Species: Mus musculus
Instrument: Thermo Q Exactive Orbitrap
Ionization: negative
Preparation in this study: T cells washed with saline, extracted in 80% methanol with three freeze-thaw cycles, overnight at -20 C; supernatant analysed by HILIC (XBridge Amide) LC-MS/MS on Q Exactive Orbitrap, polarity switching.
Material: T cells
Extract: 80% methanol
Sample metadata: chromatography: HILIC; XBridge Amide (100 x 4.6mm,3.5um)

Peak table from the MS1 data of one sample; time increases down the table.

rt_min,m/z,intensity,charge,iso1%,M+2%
6.06,130.0464,2.1e5,-,-,-
6.06,130.1044,1.1e5,-,-,-
6.06,357.0615,3.8e4,-,-,-
6.06,100.0402,3.2e4,-,-,-
6.06,158.0611,3.1e4,-,-,-
6.09,129.9311,2.3e5,-,-,-
6.09,121.0258,1.1e5,-,-,-
6.09,120.8900,4.5e4,-,-,-
6.09,189.0769,2.9e4,-,-,-
6.12,137.0356,4.1e5,-,-,-
6.12,180.0878,2.3e5,-,-,-
6.12,130.1265,2.1e5,-,-,-
6.12,71.0139,1.9e5,-,-,-
6.12,116.0760,1.7e5,-,-,-
6.12,119.0394,8.0e4,-,-,-
6.12,77.0156,4.1e4,-,-,-
6.12,111.0451,4.0e4,-,-,-
6.12,119.0698,3.3e4,-,-,-
6.12,200.1121,3.1e4,-,-,-
6.12,196.0285,3.0e4,-,-,-
6.12,91.0555,2.9e4,-,-,-
6.12,135.0200,2.8e4,-,-,-
6.15,136.8916,3.6e5,-,-,-
6.15,217.0029,2.0e5,-,-,-
6.15,201.0254,1.5e5,-,-,-
6.15,214.0277,1.5e5,-,-,-
6.15,173.0043,1.3e5,-,-,-
6.15,135.8947,1.3e5,-,-,-
6.15,166.0179,9.7e4,-,-,-
6.15,127.0013,6.0e4,-,-,-
6.15,175.0012,5.8e4,-,-,-
6.15,192.0336,5.0e4,-,-,-
6.15,138.0561,4.3e4,-,-,-
6.15,132.9000,4.2e4,-,-,-
6.15,123.9021,3.4e4,-,-,-
6.15,115.0036,3.2e4,-,-,-
6.15,116.0863,3.2e4,-,-,-
6.17,132.9463,4.2e5,-,-,-
6.17,201.8019,3.7e5,-,-,-
6.17,61.9882,3.3e5,-,-,-
